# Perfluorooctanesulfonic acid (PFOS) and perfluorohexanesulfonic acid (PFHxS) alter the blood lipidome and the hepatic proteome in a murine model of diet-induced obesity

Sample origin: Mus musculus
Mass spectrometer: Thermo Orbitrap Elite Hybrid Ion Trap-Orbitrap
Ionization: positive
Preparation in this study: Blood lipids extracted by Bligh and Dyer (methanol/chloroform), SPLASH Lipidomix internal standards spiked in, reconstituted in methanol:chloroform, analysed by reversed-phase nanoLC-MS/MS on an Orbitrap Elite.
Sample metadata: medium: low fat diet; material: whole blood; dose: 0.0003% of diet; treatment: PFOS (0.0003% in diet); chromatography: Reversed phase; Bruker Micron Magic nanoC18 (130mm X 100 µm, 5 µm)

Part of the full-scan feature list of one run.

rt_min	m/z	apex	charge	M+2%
33.29	473.146	1.6e3	-	-
33.29	433.089	1.4e3	-	-
33.29	383.167	1.2e3	-	-
33.29	477.034	1.2e3	-	-
33.29	393.152	9.2e2	-	-
33.29	549.037	9.0e2	-	-
33.29	425.251	8.3e2	-	-
33.29	698.467	7.2e2	-	-
33.36	441.297	8.9e3	1	-
33.36	469.328	3.3e3	1	-
33.36	369.188	2.6e3	-	-
33.36	481.155	2.0e3	-	-
33.36	379.172	2.0e3	-	-
33.36	369.124	1.7e3	-	-
33.36	459.078	1.6e3	-	-
33.36	395.204	1.5e3	-	-
33.36	459.023	1.4e3	-	-
33.36	401.000	1.3e3	-	-
33.36	443.225	9.6e2	-	-
33.36	471.220	9.6e2	-	-
33.36	399.045	9.4e2	-	-
33.36	413.178	9.4e2	-	-
33.36	439.194	9.0e2	-	-
33.36	371.241	8.9e2	-	-
33.36	478.000	8.4e2	-	-
33.36	534.215	7.9e2	-	-
33.36	649.241	7.1e2	-	-
33.38	414.269	1.7e4	1	-
33.38	425.287	1.2e4	-	-
33.38	394.301	1.0e4	-	-
33.38	421.329	2.6e3	-	-
33.38	409.219	2.0e3	-	-
33.38	393.189	1.8e3	-	-
33.38	423.199	1.5e3	-	-
33.38	359.204	1.3e3	-	-
33.38	395.080	1.2e3	-	-
33.38	447.345	1.1e3	-	-
33.38	387.235	9.7e2	-	-
33.38	483.256	7.9e2	-	-
33.38	467.225	7.8e2	-	-
33.38	467.262	7.8e2	-	-
33.40	367.173	2.8e3	-	-
33.40	414.236	2.5e3	-	-
33.40	419.994	2.3e3	-	-
33.40	367.209	2.0e3	-	-
33.40	385.183	2.0e3	-	-
33.40	379.208	1.5e3	-	-
33.40	427.230	1.3e3	-	-
33.40	391.173	1.2e3	-	-
33.40	352.239	1.2e3	-	-
33.40	522.117	7.7e2	-	-
33.40	565.052	7.2e2	-	-
33.43	383.204	2.8e3	-	-
33.43	365.157	2.8e3	-	-
33.43	375.215	2.0e3	-	-
33.43	385.234	1.9e3	-	-
33.43	401.214	1.9e3	-	-
33.43	484.314	1.7e3	-	-
33.43	680.425	1.3e3	2	-
33.43	476.018	1.1e3	-	-
33.43	427.282	8.1e2	-	-
33.43	389.199	7.8e2	-	-
33.43	413.007	7.5e2	-	-
33.45	360.027	2.2e4	-	-
33.45	351.178	5.5e3	1	-
33.45	357.203	2.6e3	-	-
33.45	407.204	2.1e3	-	-
33.45	385.092	1.7e3	-	-
33.45	351.141	1.7e3	-	-
33.45	421.219	1.6e3	-	-
33.45	479.261	1.4e3	-	-
33.45	416.069	1.2e3	-	-
33.45	406.138	1.2e3	-	-
33.45	421.183	9.6e2	-	-
33.45	455.085	9.4e2	-	-
33.45	381.225	9.1e2	-	-
33.45	368.992	8.4e2	-	-
33.45	724.451	7.9e2	-	-
33.52	357.049	6.6e3	-	-
33.52	383.080	5.4e3	1	-
33.52	471.130	4.0e3	1	-
33.52	350.987	2.4e3	-	-
33.52	374.102	1.4e3	-	-
33.52	381.021	1.3e3	-	-
33.52	405.188	1.3e3	-	-
33.52	363.022	1.2e3	-	-
33.52	350.166	1.1e3	-	-
33.52	407.168	1.1e3	-	-
33.52	359.183	9.4e2	-	-
33.52	443.030	7.6e2	-	-
33.52	350.251	7.5e2	-	-
33.55	425.215	4.0e3	-	-
33.55	351.086	1.2e3	-	-
33.55	437.214	1.2e3	-	-
33.55	434.082	8.2e2	-	-
33.55	389.231	8.1e2	-	-
33.61	431.261	7.1e3	1	-
33.61	397.042	4.1e3	-	-
33.61	449.148	3.1e3	-	-
33.61	427.147	1.5e3	-	-
